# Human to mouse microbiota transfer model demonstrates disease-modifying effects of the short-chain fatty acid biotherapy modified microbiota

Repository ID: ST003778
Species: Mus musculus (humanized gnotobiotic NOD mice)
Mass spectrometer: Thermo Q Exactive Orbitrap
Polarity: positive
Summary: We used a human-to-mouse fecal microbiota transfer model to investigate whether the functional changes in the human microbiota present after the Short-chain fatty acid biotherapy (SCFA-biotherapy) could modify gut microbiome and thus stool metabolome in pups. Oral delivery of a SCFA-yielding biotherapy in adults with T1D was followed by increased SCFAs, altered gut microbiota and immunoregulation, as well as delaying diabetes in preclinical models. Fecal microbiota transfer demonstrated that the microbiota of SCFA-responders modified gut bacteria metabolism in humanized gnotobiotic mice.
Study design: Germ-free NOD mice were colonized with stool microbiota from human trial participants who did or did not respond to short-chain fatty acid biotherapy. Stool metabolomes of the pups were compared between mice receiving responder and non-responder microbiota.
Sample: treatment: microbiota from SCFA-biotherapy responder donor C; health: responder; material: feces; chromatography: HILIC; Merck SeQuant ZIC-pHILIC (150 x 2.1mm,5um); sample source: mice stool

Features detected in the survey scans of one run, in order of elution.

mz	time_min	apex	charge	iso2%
181.0977	8.70	1.4e6	-	-
268.1043	8.72	3.4e6	-	-
302.1229	8.72	2.8e6	-	-
231.1239	8.72	1.7e6	-	-
401.2073	8.72	1.6e6	-	-
332.1336	8.72	1.6e6	-	-
180.0748	8.72	1.6e6	-	-
197.1290	8.72	1.2e6	-	-
188.0381	8.73	3.8e6	-	-
327.1704	8.73	2.9e6	-	-
300.1065	8.73	2.4e6	-	-
362.1794	8.73	1.6e6	-	-
197.0650	8.73	1.6e6	-	-
115.0867	8.73	1.4e6	-	-
376.1888	8.73	1.3e6	-	-
324.1280	8.73	1.3e6	-	-
241.1019	8.73	1.3e6	-	-
175.0830	8.75	5.4e6	-	-
344.1986	8.75	3.3e6	-	-
196.1084	8.75	2.5e6	-	-
328.1531	8.75	2.1e6	-	-
395.1971	8.75	1.9e6	-	-
283.1775	8.75	1.7e6	-	-
465.1899	8.75	1.7e6	-	-
268.0933	8.75	1.4e6	-	-
326.1775	8.75	1.2e6	-	-
300.1570	8.75	1.1e6	-	-
382.1132	8.76	2.0e6	-	-
361.1757	8.76	1.3e6	-	-
126.0915	8.78	1.6e6	-	-
203.0556	8.78	1.5e6	-	-
155.0818	8.78	1.4e6	-	-
303.1348	8.78	1.2e6	-	-
317.1346	8.78	1.2e6	-	-
313.1524	8.79	2.9e6	-	-
399.1907	8.79	2.3e6	-	-
284.1484	8.81	5.0e6	-	-
435.2358	8.81	2.8e6	-	-
251.1391	8.81	2.0e6	-	-
281.0773	8.81	1.7e6	-	-
193.0977	8.81	1.3e6	-	-
416.1550	8.81	1.2e6	-	-
360.1920	8.81	1.1e6	-	-
450.1604	8.82	4.5e6	1	-
278.1249	8.82	2.7e6	-	-
201.0958	8.82	2.3e6	-	-
365.1828	8.82	1.9e6	-	-
244.0984	8.82	1.8e6	-	-
314.1590	8.82	1.8e6	-	-
455.1166	8.82	1.7e6	-	-
233.1133	8.82	1.6e6	-	-
356.1824	8.82	1.4e6	-	-
368.2180	8.82	1.3e6	-	-
227.1126	8.82	1.2e6	-	-
204.0443	8.84	1.8e6	-	-
381.1657	8.84	1.7e6	-	-
450.2263	8.85	1.6e6	-	-
338.1369	8.85	1.2e6	-	-
859.1924	8.85	1.1e6	-	-
445.2339	8.87	2.5e6	-	-
306.1551	8.87	1.9e6	-	-
230.1394	8.87	1.2e6	-	-
509.2624	8.87	1.1e6	-	-
215.1393	8.88	4.9e6	-	-
225.1237	8.88	4.1e6	-	-
280.1289	8.88	2.9e6	-	-
343.1503	8.88	2.7e6	-	-
283.1653	8.88	1.3e6	-	-
229.0816	8.88	1.3e6	-	-
465.2712	8.90	1.8e6	-	-
259.0799	8.90	1.5e6	-	-
318.0983	8.90	1.4e6	-	-
290.1753	8.90	1.4e6	-	-
192.0776	8.90	1.2e6	-	-
250.0714	8.90	1.2e6	-	-
203.0917	8.91	2.1e6	-	-
341.1847	8.91	1.4e6	-	-
352.1388	8.91	1.3e6	-	-
204.0871	8.93	4.4e6	-	-
224.1286	8.93	3.4e6	-	-
238.0936	8.93	2.2e6	-	-
255.0864	8.93	2.0e6	-	-
334.1497	8.93	1.6e6	-	-
227.1395	8.94	5.4e6	-	-
176.1285	8.94	5.0e6	-	-
407.1929	8.94	3.6e6	-	-
330.1821	8.94	2.1e6	-	-
171.0950	8.94	1.9e6	-	-
279.0957	8.94	1.6e6	-	-
334.1765	8.94	1.5e6	-	-
167.0819	8.94	1.5e6	-	-
421.1608	8.94	1.3e6	-	-
378.1748	8.94	1.3e6	-	-
198.0872	8.94	1.1e6	-	-
254.1240	8.96	2.8e6	-	-
365.2068	8.96	2.6e6	-	-
292.1910	8.96	2.3e6	-	-
290.1020	8.96	1.2e6	-	-
319.1659	8.96	1.2e6	-	-
127.0585	8.96	1.2e6	-	-
